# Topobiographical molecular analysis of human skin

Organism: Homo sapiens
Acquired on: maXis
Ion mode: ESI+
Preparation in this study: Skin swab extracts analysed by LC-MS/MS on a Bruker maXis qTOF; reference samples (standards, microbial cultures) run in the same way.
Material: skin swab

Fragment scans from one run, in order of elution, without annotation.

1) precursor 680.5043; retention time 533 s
186.128 | 5; 251.045 | 19; 261.112 | 5; 283.258 | 7; 284.213 | 5; 306.203 | 5; 327.077 | 25; 337.104 | 29; 338.108 | 13; 339.114 | 6; 365.136 | 100; 366.140 | 37; 383.140 | 51; 384.147 | 18; 385.145 | 5; 395.378 | 5; 439.203 | 50; 440.210 | 18; 495.266 | 23; 496.262 | 11; 497.269 | 9; 551.329 | 10; 607.394 | 16; 608.407 | 11; 663.449 | 93; 664.456 | 60; 665.455 | 10; 677.468 | 8

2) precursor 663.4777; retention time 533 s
117.071 | 14; 151.115 | 16; 175.144 | 16; 194.125 | 14; 203.161 | 15; 233.187 | 19; 243.946 | 16; 251.048 | 28; 252.049 | 16; 272.698 | 16; 289.247 | 15; 299.239 | 14; 319.203 | 16; 327.075 | 77; 330.744 | 17; 365.789 | 16; 383.136 | 100; 384.140 | 20; 384.168 | 27; 385.138 | 22; 439.204 | 74; 440.202 | 15; 441.221 | 16; 495.272 | 25; 607.395 | 56; 608.396 | 32; 609.407 | 20; 661.470 | 37

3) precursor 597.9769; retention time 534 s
111.079 | 16; 115.111 | 56; 117.090 | 40; 173.155 | 100; 175.128 | 17; 214.153 | 29; 221.151 | 17; 231.196 | 62; 232.197 | 18; 233.176 | 30; 239.163 | 26; 243.177 | 40; 269.720 | 56; 270.218 | 29; 272.193 | 49; 272.701 | 21; 289.234 | 36; 291.215 | 17; 295.190 | 45; 298.743 | 42; 299.241 | 38; 301.219 | 24; 317.176 | 46; 327.759 | 28; 347.279 | 20; 560.499 | 17; 595.460 | 25; 596.472 | 17

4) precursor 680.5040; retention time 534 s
141.114 | 6; 251.046 | 9; 261.115 | 5; 307.106 | 5; 327.078 | 27; 328.078 | 6; 337.105 | 36; 338.105 | 8; 339.113 | 4; 365.135 | 78; 366.140 | 16; 367.143 | 4; 383.141 | 68; 384.147 | 18; 439.205 | 46; 440.205 | 5; 495.267 | 15; 496.268 | 7; 607.394 | 23; 663.454 | 100; 664.453 | 57; 665.459 | 12; 678.494 | 5

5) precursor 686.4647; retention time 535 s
117.085 | 90; 135.116 | 50; 149.096 | 42; 163.153 | 46; 171.006 | 42; 173.132 | 42; 189.108 | 44; 205.196 | 44; 217.138 | 48; 227.202 | 46; 252.134 | 48; 254.197 | 52; 288.189 | 46; 307.150 | 52; 339.303 | 46; 355.223 | 54; 384.144 | 65; 387.229 | 44; 441.280 | 46; 545.370 | 52; 567.373 | 52; 604.552 | 44; 653.521 | 44; 665.465 | 48; 665.638 | 69; 683.500 | 100; 683.624 | 46; 684.617 | 58

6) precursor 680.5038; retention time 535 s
251.048 | 5; 307.107 | 6; 327.078 | 25; 328.081 | 5; 337.104 | 26; 338.110 | 7; 365.136 | 56; 366.140 | 10; 367.144 | 7; 383.142 | 42; 384.144 | 12; 439.202 | 30; 440.205 | 11; 495.263 | 11; 496.268 | 8; 607.396 | 8; 663.453 | 100; 664.455 | 37; 665.460 | 11

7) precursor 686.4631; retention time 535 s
107.083 | 60; 114.867 | 77; 139.109 | 60; 199.118 | 71; 233.186 | 63; 244.161 | 60; 245.140 | 57; 271.167 | 60; 295.268 | 74; 301.216 | 80; 321.246 | 63; 328.079 | 60; 346.268 | 69; 354.092 | 57; 385.137 | 100; 395.275 | 66; 403.220 | 66; 441.202 | 97; 446.331 | 71; 452.269 | 60; 519.397 | 63; 640.916 | 71; 650.565 | 63; 665.463 | 89; 666.457 | 86; 678.907 | 74; 683.493 | 74; 684.644 | 71

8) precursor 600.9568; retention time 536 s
101.095 | 11; 109.105 | 11; 115.111 | 31; 117.090 | 34; 155.107 | 16; 173.154 | 100; 175.133 | 17; 214.153 | 17; 231.194 | 47; 233.172 | 21; 243.179 | 25; 261.113 | 20; 289.245 | 25; 291.219 | 12; 299.244 | 14; 301.715 | 11; 317.172 | 41; 337.102 | 16; 347.223 | 11; 347.273 | 13; 365.137 | 26; 429.289 | 15; 487.313 | 13; 503.360 | 20; 597.952 | 60; 598.456 | 82; 598.958 | 39; 599.443 | 41

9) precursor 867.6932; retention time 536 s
115.111 | 29; 173.153 | 88; 175.132 | 52; 185.132 | 37; 199.109 | 35; 200.169 | 41; 208.142 | 45; 231.197 | 100; 252.754 | 37; 273.184 | 33; 299.236 | 28; 309.282 | 35; 365.139 | 52; 407.303 | 28; 427.300 | 29; 457.191 | 31; 469.353 | 36; 503.358 | 40; 559.388 | 31; 600.462 | 33; 677.488 | 33; 708.619 | 31; 708.666 | 31; 779.315 | 29; 786.045 | 32; 786.562 | 35; 844.676 | 29; 865.385 | 32

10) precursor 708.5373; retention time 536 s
111.079 | 7; 177.130 | 4; 327.076 | 10; 330.744 | 5; 365.136 | 100; 366.139 | 10; 367.140 | 5; 383.142 | 15; 384.144 | 9; 439.197 | 14; 440.208 | 6; 495.263 | 7; 496.268 | 6; 648.488 | 4; 663.452 | 23; 664.454 | 10

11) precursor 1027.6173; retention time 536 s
105.044 | 5; 123.941 | 5; 327.293 | 4; 365.135 | 100; 366.137 | 43; 367.148 | 5; 368.147 | 4; 394.019 | 4; 439.207 | 4; 495.261 | 6; 517.403 | 4; 575.466 | 4; 611.415 | 4; 664.475 | 10; 685.434 | 15; 686.443 | 12; 687.453 | 6; 699.455 | 5; 873.616 | 4

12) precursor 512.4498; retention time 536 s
99.045 | 8; 133.102 | 9; 175.112 | 13; 177.089 | 5; 193.122 | 43; 194.125 | 5; 195.136 | 8; 211.132 | 100; 212.137 | 17

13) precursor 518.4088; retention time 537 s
101.048 | 20; 105.040 | 22; 111.091 | 19; 111.118 | 19; 135.077 | 19; 159.113 | 18; 164.079 | 19; 178.090 | 18; 193.129 | 20; 209.116 | 22; 212.134 | 20; 233.083 | 19; 233.113 | 100; 234.122 | 22; 236.801 | 21; 280.891 | 20; 296.295 | 18; 326.850 | 19; 337.157 | 18; 365.150 | 32; 419.376 | 19; 441.362 | 38; 442.354 | 18; 453.157 | 21; 465.334 | 21; 477.315 | 51; 499.362 | 26

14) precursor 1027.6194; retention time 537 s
365.137 | 100; 366.137 | 15; 495.262 | 8; 664.461 | 5; 686.443 | 15

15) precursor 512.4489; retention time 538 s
99.044 | 16; 101.020 | 4; 106.070 | 4; 107.087 | 4; 113.060 | 7; 117.071 | 4; 119.050 | 5; 129.052 | 10; 133.102 | 17; 159.115 | 4; 175.112 | 8; 175.135 | 6; 177.101 | 5; 183.140 | 4; 193.122 | 26; 194.131 | 11; 195.068 | 4; 195.129 | 6; 203.184 | 4; 204.152 | 4; 206.111 | 5; 211.133 | 100; 212.138 | 9; 313.278 | 4

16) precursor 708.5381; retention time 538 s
251.045 | 4; 327.078 | 15; 365.136 | 100; 366.140 | 24; 367.141 | 7; 383.138 | 10; 394.959 | 4; 439.202 | 19; 440.208 | 7; 495.268 | 5; 607.385 | 4; 663.453 | 17; 664.446 | 4; 706.590 | 4

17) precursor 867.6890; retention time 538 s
115.110 | 100; 117.091 | 47; 157.123 | 23; 173.154 | 65; 218.156 | 24; 231.195 | 20; 233.175 | 40; 255.241 | 20; 256.239 | 23; 261.219 | 24; 311.212 | 19; 313.193 | 21; 365.136 | 27; 369.888 | 21; 431.300 | 22; 444.820 | 20; 456.329 | 19; 477.256 | 26; 482.299 | 22; 487.343 | 20; 523.333 | 38; 525.961 | 20; 543.380 | 21; 612.456 | 19; 636.399 | 20; 784.190 | 22; 807.551 | 21; 863.621 | 25

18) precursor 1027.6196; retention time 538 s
365.136 | 100; 366.138 | 17; 367.143 | 7; 663.460 | 5; 664.453 | 4; 685.434 | 13

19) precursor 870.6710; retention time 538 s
97.063 | 8; 115.074 | 8; 115.112 | 16; 117.089 | 15; 127.146 | 9; 141.055 | 8; 159.133 | 9; 173.154 | 33; 175.131 | 9; 185.132 | 8; 231.193 | 27; 233.177 | 14; 240.148 | 8; 249.223 | 8; 255.152 | 8; 272.199 | 8; 283.259 | 9; 289.247 | 12; 309.174 | 8; 485.345 | 8; 489.095 | 8; 786.648 | 12; 859.149 | 9; 867.170 | 12; 867.658 | 78; 868.157 | 100; 868.658 | 54; 869.161 | 25

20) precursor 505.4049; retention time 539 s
161.090 | 77; 164.076 | 81; 177.110 | 89; 197.137 | 85; 216.919 | 81; 226.959 | 77; 266.233 | 81; 270.238 | 92; 293.247 | 89; 321.869 | 81; 337.109 | 100; 359.206 | 85; 365.137 | 62; 407.327 | 92; 447.794 | 73; 473.203 | 77; 473.372 | 92; 487.376 | 50; 502.490 | 81; 503.413 | 96

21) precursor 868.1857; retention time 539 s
115.112 | 78; 117.088 | 71; 173.153 | 36; 174.157 | 27; 175.133 | 23; 177.176 | 34; 231.195 | 100; 233.174 | 38; 255.231 | 61; 269.872 | 26; 311.203 | 29; 334.035 | 29; 347.282 | 39; 349.265 | 24; 365.134 | 30; 371.238 | 28; 441.296 | 24; 446.297 | 24; 523.332 | 46; 567.415 | 26; 586.378 | 26; 619.435 | 24; 848.659 | 24; 859.134 | 27; 864.566 | 26; 864.694 | 27; 865.601 | 26; 865.691 | 36

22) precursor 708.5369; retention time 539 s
143.102 | 4; 232.201 | 4; 243.099 | 5; 246.977 | 4; 271.799 | 4; 283.262 | 4; 287.161 | 4; 327.078 | 11; 365.137 | 100; 366.137 | 24; 383.140 | 20; 384.142 | 8; 407.376 | 4; 439.204 | 9; 440.140 | 4; 495.263 | 10; 496.262 | 11; 663.462 | 9; 664.464 | 7; 706.529 | 6

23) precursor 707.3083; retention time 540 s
365.136 | 100; 366.139 | 26; 367.145 | 9; 383.144 | 7; 439.202 | 8; 495.267 | 6; 496.265 | 5; 663.453 | 10; 703.521 | 4; 704.637 | 7; 705.491 | 5; 705.581 | 4

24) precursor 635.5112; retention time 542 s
99.044 | 28; 116.117 | 25; 129.088 | 26; 167.111 | 31; 173.157 | 38; 212.181 | 33; 227.121 | 27; 231.193 | 32; 233.174 | 57; 234.177 | 25; 255.155 | 30; 261.711 | 32; 283.269 | 25; 295.212 | 30; 321.204 | 41; 329.920 | 33; 412.366 | 30; 429.366 | 27; 492.376 | 26; 543.387 | 26; 626.976 | 100; 627.473 | 98; 632.346 | 30; 632.483 | 32; 632.530 | 43; 633.426 | 35; 633.474 | 28; 633.549 | 34

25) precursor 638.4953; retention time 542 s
115.107 | 22; 117.090 | 24; 142.122 | 15; 175.137 | 17; 203.156 | 15; 211.090 | 15; 215.157 | 16; 231.198 | 15; 267.184 | 17; 270.219 | 15; 285.270 | 18; 295.123 | 17; 325.197 | 16; 326.200 | 15; 337.104 | 19; 341.258 | 19; 541.417 | 17; 583.397 | 17; 621.431 | 16; 626.982 | 54; 627.471 | 31; 629.975 | 16; 635.404 | 17; 635.488 | 100; 635.987 | 91; 636.495 | 79; 636.585 | 15; 636.994 | 23

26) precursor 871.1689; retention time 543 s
115.111 | 45; 117.090 | 36; 118.095 | 12; 159.133 | 12; 173.154 | 30; 185.132 | 12; 185.153 | 13; 189.124 | 12; 231.195 | 27; 232.196 | 12; 270.219 | 13; 289.244 | 21; 337.108 | 12; 369.234 | 11; 406.858 | 13; 483.802 | 13; 531.394 | 12; 559.971 | 11; 585.305 | 12; 743.374 | 12; 857.653 | 11; 867.653 | 100; 868.156 | 94; 868.655 | 90; 869.153 | 43; 869.516 | 21; 869.608 | 16; 869.667 | 27

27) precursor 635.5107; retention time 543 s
115.111 | 21; 117.091 | 13; 121.102 | 13; 165.097 | 13; 173.152 | 45; 175.142 | 14; 175.956 | 14; 233.170 | 18; 266.003 | 13; 283.261 | 23; 299.253 | 21; 301.206 | 15; 321.246 | 14; 330.238 | 13; 345.229 | 17; 349.197 | 15; 365.135 | 15; 385.800 | 24; 424.330 | 13; 436.319 | 12; 626.973 | 100; 627.481 | 37; 627.970 | 27; 629.957 | 17; 632.516 | 16; 633.361 | 15; 633.480 | 27; 633.545 | 29

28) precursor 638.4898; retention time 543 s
115.111 | 15; 116.117 | 7; 133.103 | 7; 141.109 | 7; 149.106 | 7; 157.118 | 7; 173.156 | 7; 175.130 | 8; 233.172 | 12; 234.182 | 8; 272.695 | 10; 289.228 | 8; 298.232 | 7; 298.742 | 8; 356.791 | 7; 617.461 | 8; 623.496 | 10; 625.940 | 8; 626.979 | 20; 627.482 | 16; 627.973 | 11; 629.462 | 9; 629.949 | 12; 630.447 | 12; 635.485 | 100; 635.988 | 60; 636.487 | 53; 636.811 | 8

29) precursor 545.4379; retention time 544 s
117.073 | 51; 131.004 | 59; 135.042 | 70; 169.119 | 54; 178.080 | 65; 210.118 | 62; 221.153 | 62; 233.168 | 62; 237.159 | 57; 261.144 | 100; 265.141 | 68; 300.299 | 68; 311.258 | 41; 337.106 | 51; 339.303 | 54; 369.350 | 49; 461.401 | 68; 501.319 | 62; 513.141 | 57; 543.395 | 38

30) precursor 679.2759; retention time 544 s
127.113 | 4; 173.155 | 6; 214.152 | 5; 224.137 | 4; 233.176 | 5; 283.264 | 7; 298.737 | 4; 327.082 | 5; 337.104 | 48; 338.107 | 16; 339.105 | 6; 365.136 | 100; 366.138 | 40; 383.144 | 10; 384.144 | 5; 403.971 | 5; 439.203 | 10; 495.268 | 5; 598.467 | 4; 663.453 | 29; 664.454 | 6; 665.461 | 4; 677.477 | 12
